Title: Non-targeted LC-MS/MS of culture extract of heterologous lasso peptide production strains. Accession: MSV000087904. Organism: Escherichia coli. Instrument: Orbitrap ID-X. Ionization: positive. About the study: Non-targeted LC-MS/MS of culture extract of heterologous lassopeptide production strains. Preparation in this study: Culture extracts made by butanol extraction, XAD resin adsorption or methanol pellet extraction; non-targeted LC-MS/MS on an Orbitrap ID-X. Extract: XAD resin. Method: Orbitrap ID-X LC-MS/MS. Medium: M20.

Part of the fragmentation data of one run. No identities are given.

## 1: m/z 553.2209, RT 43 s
mzs = [507.214,418.166,417.183,406.167,392.159,388.156,364.156,346.145,345.115,329.119,328.135,310.125,299.110,298.125,287.108,286.125,284.109,280.113,271.113,269.099,268.114,257.098,256.114,245.098,245.073,244.114,227.087,203.087]
intensities = [100,22,9,25,6,28,32,44,6,49,23,28,6,6,14,15,7,9,10,6,17,18,23,60,6,20,12,35]

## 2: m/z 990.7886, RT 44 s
mzs = [650.847,582.863,566.889,514.875,498.901,446.888,430.915,378.901,362.926,310.914,242.926,226.952,174.938,158.964,106.951]
intensities = [3,9,6,15,8,46,25,33,22,7,100,70,26,21,11]

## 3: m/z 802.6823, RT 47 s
mzs = [704.878,686.866,655.803,637.793,612.015,596.038,584.919,535.844,519.869,513.864,495.852,486.769,479.878,446.776,420.999,405.024,304.835,245.955,229.981,223.972,214.850,214.006,212.852,196.877,180.904,174.896,114.893,112.895]
intensities = [59,12,100,73,11,5,6,18,10,8,26,6,9,19,16,18,8,4,5,4,5,6,24,14,30,24,14,33]

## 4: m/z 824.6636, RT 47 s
mzs = [806.827,788.831,710.880,704.883,688.908,686.872,670.894,642.876,637.796,597.805,584.926,568.950,519.873,497.881,495.851,479.879,421.000,405.026,245.955,223.974,214.852,212.853,196.879,180.905,176.894,174.897,114.893,112.896]
intensities = [25,21,26,57,39,43,30,12,30,12,39,53,15,12,26,37,13,14,19,22,14,41,28,23,13,58,57,100]

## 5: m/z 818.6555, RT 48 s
mzs = [720.851,671.776,653.765,627.989,612.014,584.923,535.841,529.836,511.826,478.958,462.749,436.972,436.902,420.998,405.024,261.927,245.954,245.928,229.980,223.972,214.006,212.852,207.998,196.878,180.904,174.896,114.893,112.895]
intensities = [13,32,25,39,45,4,6,4,6,3,4,100,4,73,25,4,43,4,25,14,9,19,3,22,7,13,12,23]

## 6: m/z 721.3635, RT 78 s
mzs = [703.351,593.277,575.266,547.276,284.178,266.167,255.167,254.166,254.118,157.100,156.079,129.104,110.073]
intensities = [6,13,10,17,24,14,9,30,6,14,17,10,100]

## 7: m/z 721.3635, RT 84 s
mzs = [703.365,593.283,575.271,557.253,547.273,529.260,525.276,468.266,438.211,420.198,392.198,351.174,284.177,266.166,225.103,214.122,197.095,167.082,157.100,156.079,147.115,130.088,129.104,129.095,110.073,84.081]
intensities = [7,10,12,7,16,8,4,10,4,7,4,6,24,18,4,3,6,4,14,13,3,5,11,3,100,4]

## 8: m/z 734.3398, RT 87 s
mzs = [716.334,670.355,652.341,533.288,473.177,469.281,462.243,420.151,402.141,398.248,338.141,315.209,278.117,273.113,255.102,245.118,244.170,244.140,227.107,226.159,219.083,191.087,174.079,156.068,147.115,130.089,129.104,84.082]
intensities = [6,43,9,6,5,6,6,8,49,14,25,24,8,8,54,16,100,5,31,19,7,8,23,21,13,11,18,12]

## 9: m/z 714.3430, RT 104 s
mzs = [559.283,514.233,431.186,399.207,359.160,341.151,323.142,316.157,284.178,244.134,231.129,226.123,209.096,201.126,183.078,173.131,156.079,129.104,127.109,110.073,84.082,84.045]
intensities = [12,12,12,16,10,14,14,9,19,10,18,21,8,16,5,51,100,96,5,37,21,4]

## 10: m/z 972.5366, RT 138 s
mzs = [545.294,527.283,441.237,428.252,331.161,316.187,298.177,244.129,244.100,230.114,227.103,215.139,195.076,189.087,171.112,147.076,119.082]
intensities = [26,20,4,17,24,22,6,100,4,30,5,54,6,4,4,7,5]

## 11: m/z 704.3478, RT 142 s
mzs = [687.334,461.234,444.208,433.239,416.213,358.179,348.148,331.121,320.152,303.126,291.126,274.099,244.134,226.123,211.086,189.090,180.091,173.059,171.079,155.084,143.084,141.104,133.063,129.104,127.089,86.098,86.061,84.082]
intensities = [15,30,32,29,100,10,29,36,9,28,47,24,22,14,10,9,8,16,18,14,10,8,16,25,23,9,22,10]

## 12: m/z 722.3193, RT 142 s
mzs = [428.226,428.154,428.124,392.175,331.170,328.174,323.180,295.119,267.123,234.114,226.124,217.087,216.103,203.123]
intensities = [100,6,3,7,19,6,8,4,7,3,11,4,5,4]
